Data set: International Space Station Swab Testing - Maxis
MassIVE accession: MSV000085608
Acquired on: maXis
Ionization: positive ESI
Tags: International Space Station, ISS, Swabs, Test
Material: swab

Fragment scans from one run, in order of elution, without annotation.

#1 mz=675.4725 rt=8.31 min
s above 50% of base peak: [675.4738]
m 15-50%: [337.1097, 365.1405]
w below 15%: [366.1466, 512.4365, 581.2480, 672.4513, 672.9490, 673.4388, 673.4834]

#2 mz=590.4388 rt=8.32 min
s above 50% of base peak: [117.0935, 175.1352, 587.4217]
m 15-50%: [87.0466, 99.0819, 157.1236, 379.2188, 397.2267, 533.2546, 588.4225]

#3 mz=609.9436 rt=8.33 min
s above 50% of base peak: [283.2664]
m 15-50%: [117.0927, 175.1347, 233.1763, 284.2686, 389.2546, 447.3003, 563.3802, 607.4247, 608.4280]

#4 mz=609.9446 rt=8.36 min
s above 50% of base peak: [117.0905, 283.2688, 313.2044, 337.1126, 389.2609, 447.2995, 505.3401, 597.9058, 607.4268, 608.4349]

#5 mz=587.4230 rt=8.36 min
s above 50% of base peak: [587.4207]
w below 15%: [87.0458, 99.0808, 108.0880, 115.0779, 117.0929, 157.1240, 175.1341, 233.1766, 585.4316]

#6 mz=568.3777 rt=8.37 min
s above 50% of base peak: [568.3748]
w below 15%: [115.0785, 283.2617, 317.2572, 507.3517, 545.3730, 545.8723, 565.4047, 566.3460, 566.3957]

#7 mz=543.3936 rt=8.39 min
s above 50% of base peak: [543.3941]
w below 15%: [87.0451, 337.1094, 485.3629, 507.3483, 508.3523, 509.3551, 540.4026, 541.3840, 541.4188]

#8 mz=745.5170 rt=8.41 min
s above 50% of base peak: [745.5186]
w below 15%: [309.2792, 337.1069, 365.1393, 411.3788, 429.3730, 509.3514, 742.4820, 742.5287, 743.5245]

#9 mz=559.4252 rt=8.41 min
s above 50% of base peak: [559.4249]
w below 15%: [87.0484, 337.1060, 417.2546, 519.3126, 520.3192, 557.3674]

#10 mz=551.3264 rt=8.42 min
s above 50% of base peak: [551.3280]
m 15-50%: [223.0645, 299.0627, 355.0724, 477.2516]
w below 15%: [225.0481, 285.0182, 356.0735, 449.2552, 495.2625]

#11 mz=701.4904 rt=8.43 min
s above 50% of base peak: [701.4904]
w below 15%: [125.0956, 213.1135, 241.1104, 311.2867, 337.1083, 365.1372, 542.4456, 698.4489, 699.4583]

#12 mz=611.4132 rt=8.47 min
s above 50% of base peak: [611.4129]
w below 15%: [115.0773, 309.2841, 310.2877, 317.1721, 337.1100, 427.3721, 561.3732, 608.4213, 609.3957]

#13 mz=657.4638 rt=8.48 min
s above 50% of base peak: [657.4609]
w below 15%: [181.0894, 261.1119, 337.1043, 421.2934, 611.4155, 612.9166, 654.3867, 655.3836, 655.4420]

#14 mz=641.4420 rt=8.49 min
s above 50% of base peak: [641.4418]
w below 15%: [117.0915, 186.1243, 305.1566, 337.1149, 389.2559, 447.2965, 563.3792, 638.4635, 639.4252]

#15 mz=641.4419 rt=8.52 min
s above 50% of base peak: [641.4418]
w below 15%: [117.0922, 175.1335, 313.2050, 337.1096, 447.2986, 505.3491, 639.4472]

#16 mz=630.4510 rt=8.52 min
s above 50% of base peak: [117.0928, 175.1353, 389.2552, 447.2978]
m 15-50%: [99.0820, 233.1756, 313.2025, 505.3453, 563.3872, 621.4249]

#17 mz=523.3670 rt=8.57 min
s above 50% of base peak: [523.3666]
m 15-50%: [521.3505]
w below 15%: [209.0804, 210.0881, 211.0977, 212.0999, 313.2756]

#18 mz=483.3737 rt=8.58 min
s above 50% of base peak: [97.1035, 125.0978, 171.1039, 483.3754]
m 15-50%: [126.1009, 153.0929, 189.1165, 227.1300]
w below 15%: [95.0879, 109.1026]

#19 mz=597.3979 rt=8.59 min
s above 50% of base peak: [597.3969]
w below 15%: [261.1328, 265.0405, 297.2813, 319.0790, 389.2522, 574.3882, 574.8965, 575.3963, 595.4347]

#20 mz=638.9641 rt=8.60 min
s above 50% of base peak: [117.0931, 175.1361, 337.1128, 447.3022, 626.4169, 626.9202, 636.4407, 637.4333]
m 15-50%: [563.3874, 635.4318]

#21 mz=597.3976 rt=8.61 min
s above 50% of base peak: [597.3972]
w below 15%: [261.1366, 337.1057, 529.3180, 574.3919, 574.8849, 575.3947, 594.4169, 595.3539, 595.3981]

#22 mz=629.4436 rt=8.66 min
s above 50% of base peak: [115.0773]
m 15-50%: [117.0928, 329.1968, 331.2123, 387.2365, 445.2818, 626.4157, 626.4724, 626.9240, 627.4220]

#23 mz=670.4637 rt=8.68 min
s above 50% of base peak: [670.4636]
w below 15%: [115.0785, 117.0925, 175.1376, 176.1375, 313.2751, 365.1421, 447.2982, 667.4604, 668.4574]

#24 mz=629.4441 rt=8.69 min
s above 50% of base peak: [115.0770, 626.4174, 626.9205]
m 15-50%: [387.2393, 627.4249]
w below 15%: [117.0943, 311.1873, 389.2543, 603.4104, 603.9142]

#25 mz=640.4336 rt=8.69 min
s above 50% of base peak: [640.4325]
w below 15%: [115.0753, 157.1081, 209.0782, 325.1985, 387.2567, 590.3882, 590.8928, 637.4344, 638.4565]

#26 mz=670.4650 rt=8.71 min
s above 50% of base peak: [670.4638]
w below 15%: [117.0910, 175.1363, 389.2608, 447.3008, 512.4348, 563.3849, 667.0823, 667.4365, 668.4626]

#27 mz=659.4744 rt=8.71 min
s above 50% of base peak: [117.0930, 175.1361, 389.2556, 447.2978, 505.3380]
m 15-50%: [233.1797, 313.2028, 331.2121, 563.3805, 621.4252]

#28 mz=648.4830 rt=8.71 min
s above 50% of base peak: [337.1089]
w below 15%: [87.0460, 99.0823, 108.0875, 117.0939, 137.1066, 157.1235, 175.1351, 338.1120, 645.4951]

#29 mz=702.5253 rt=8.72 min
s above 50% of base peak: [540.4699]
m 15-50%: [156.1048, 522.4545, 541.4725]
w below 15%: [138.0940, 365.1407, 523.4601, 542.4529, 670.4672, 702.5258]

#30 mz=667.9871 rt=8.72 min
s above 50% of base peak: [117.0931, 175.1342, 389.2554, 665.4410]
m 15-50%: [233.1782, 331.2129, 447.3024, 621.4290, 655.4330, 666.4391]

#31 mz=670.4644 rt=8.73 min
s above 50% of base peak: [670.4641]
w below 15%: [99.0808, 117.0921, 389.2542, 667.4229]

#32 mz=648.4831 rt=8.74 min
s above 50% of base peak: [337.1099]
m 15-50%: [117.0934]
w below 15%: [87.0454, 99.0831, 108.0887, 115.0773, 137.1085, 157.1250, 175.1358, 338.1146]

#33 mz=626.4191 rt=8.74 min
s above 50% of base peak: [623.0406, 626.4200]
m 15-50%: [624.0407]
w below 15%: [541.0213, 542.0148, 559.0247, 603.4186, 603.9171, 604.4161, 622.0393]

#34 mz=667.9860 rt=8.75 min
s above 50% of base peak: [665.4359]
m 15-50%: [117.0926, 175.1378, 233.1771, 389.2591, 447.3015, 505.3452, 563.3828, 655.9382, 666.4354]

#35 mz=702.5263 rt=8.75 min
s above 50% of base peak: [540.4692]
m 15-50%: [156.1047, 522.4589, 541.4722]
w below 15%: [138.0943, 337.1104, 542.4692, 670.4640, 670.9637, 702.5256]

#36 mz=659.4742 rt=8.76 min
s above 50% of base peak: [117.0928, 175.1354, 389.2555, 447.2976, 505.3413, 563.3834]
m 15-50%: [115.0773, 233.1777, 331.2126, 621.4271]

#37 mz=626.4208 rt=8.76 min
s above 50% of base peak: [623.0409, 626.4186]
m 15-50%: [624.0414]
w below 15%: [479.0003, 540.0059, 541.0164, 559.0296, 603.4211, 603.9186, 622.0359]

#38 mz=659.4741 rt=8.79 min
s above 50% of base peak: [117.0934, 175.1356, 389.2557, 447.3005, 505.3427, 563.3845]
m 15-50%: [115.0775, 313.2045, 331.2134, 621.4249]

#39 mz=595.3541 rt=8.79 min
s above 50% of base peak: [595.3533]
m 15-50%: [593.3386]
w below 15%: [337.1068, 465.2178, 519.2618, 537.2735, 539.2939, 540.2872, 592.4320, 593.4070]

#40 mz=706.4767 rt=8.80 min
s above 50% of base peak: [706.4741]
m 15-50%: [365.1400]
w below 15%: [138.0920, 345.1940, 366.1412, 540.4651, 541.4749, 542.4476, 670.4678, 703.5305]

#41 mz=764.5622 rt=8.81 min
s above 50% of base peak: [584.4957]
m 15-50%: [154.0881, 172.0982, 566.4852, 585.5003, 602.5073]
w below 15%: [190.1101, 567.4858, 586.5043, 603.5089]

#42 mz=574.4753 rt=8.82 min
s above 50% of base peak: [154.0885, 556.4630]
m 15-50%: [136.0788, 137.0623, 142.0881, 172.0993, 190.1102, 257.0328, 538.4540, 557.4686]

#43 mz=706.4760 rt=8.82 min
s above 50% of base peak: [706.4752]
m 15-50%: [365.1404]
w below 15%: [366.1429, 541.4692, 542.4528, 661.4600, 661.9616, 703.4593, 703.5276, 704.4970]

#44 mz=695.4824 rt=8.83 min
s above 50% of base peak: [117.0925, 337.1068, 692.4787, 693.4711]
m 15-50%: [115.0760, 131.0719, 175.1362, 287.1470, 389.2539, 695.4832]

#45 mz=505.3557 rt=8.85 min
s above 50% of base peak: [505.3558]
w below 15%: [184.8912, 433.3228, 502.8561, 503.3439]

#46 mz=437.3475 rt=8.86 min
s above 50% of base peak: [437.3461]
w below 15%: [147.1208, 149.0965, 173.1358, 191.1803, 205.1604, 215.1845, 233.1554, 287.2421, 419.3380]

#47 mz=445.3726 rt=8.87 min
s above 50% of base peak: [442.3803]
m 15-50%: [145.1028, 161.1340, 381.3549, 443.3875]
w below 15%: [109.1028, 135.1194, 147.1189, 149.1324, 187.1484]

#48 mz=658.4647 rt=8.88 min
s above 50% of base peak: [655.4385, 655.9424]
m 15-50%: [115.0781, 213.1155, 656.4390]
w below 15%: [227.1307, 311.1855, 383.2118, 401.2236, 656.9454]

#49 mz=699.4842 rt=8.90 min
s above 50% of base peak: [699.4834]
w below 15%: [117.0931, 175.1364, 311.3019, 337.1090, 447.2972, 505.3408, 540.4650, 696.4388, 697.4712]

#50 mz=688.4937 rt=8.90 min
s above 50% of base peak: [117.0930, 175.1341, 389.2540, 447.2969, 479.2671, 497.2797, 505.3407, 563.3853]
m 15-50%: [233.1780, 679.4631]

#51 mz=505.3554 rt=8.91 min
s above 50% of base peak: [505.3550]
w below 15%: [109.1039, 179.0706, 184.8928, 249.1178, 387.2542, 463.3488, 502.3573, 503.3569, 503.4191]

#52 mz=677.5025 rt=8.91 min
s above 50% of base peak: [365.1396]
m 15-50%: [108.0873, 117.0922, 157.1240, 175.1352, 337.1077, 366.1429]
w below 15%: [87.0461, 115.0759, 233.1761]

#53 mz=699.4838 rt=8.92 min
s above 50% of base peak: [699.4839]
w below 15%: [117.0924, 175.1353, 311.2977, 389.2559, 447.2952, 563.3798, 621.4255]

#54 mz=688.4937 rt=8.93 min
s above 50% of base peak: [117.0928, 175.1346, 389.2553, 447.2971, 505.3390, 563.3829, 679.4691]
m 15-50%: [313.2030, 331.2129, 621.4296]

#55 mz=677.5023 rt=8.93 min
s above 50% of base peak: [365.1406]
m 15-50%: [87.0456, 99.0838, 108.0873, 115.0769, 117.0933, 157.1231, 175.1341, 337.1083]
w below 15%: [366.1421]

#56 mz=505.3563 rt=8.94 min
s above 50% of base peak: [505.3553]
w below 15%: [105.0709, 184.8903, 247.1116, 337.1142, 387.2498, 502.3524, 502.8615, 503.3147, 503.3716]

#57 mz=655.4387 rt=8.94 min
s above 50% of base peak: [655.4384]
w below 15%: [115.0774, 311.2997, 337.1055, 338.1100, 632.4310, 632.9337, 652.0721, 652.4066, 652.4530]

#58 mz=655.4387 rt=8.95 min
s above 50% of base peak: [655.4388]
w below 15%: [311.2976, 337.1094, 338.1110, 632.4366, 632.9368, 652.4105, 652.4556, 652.7502, 653.4500]

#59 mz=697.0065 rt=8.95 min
s above 50% of base peak: [117.0926, 175.1341, 389.2552, 447.2968, 505.3396, 563.3818]
m 15-50%: [115.0795, 621.4239, 684.9600, 695.4553]

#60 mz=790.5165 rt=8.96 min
s above 50% of base peak: [790.5125]
w below 15%: [89.0612, 133.0877, 177.1122, 291.2384, 337.1141, 365.1433, 787.4939, 787.5359, 788.5354]
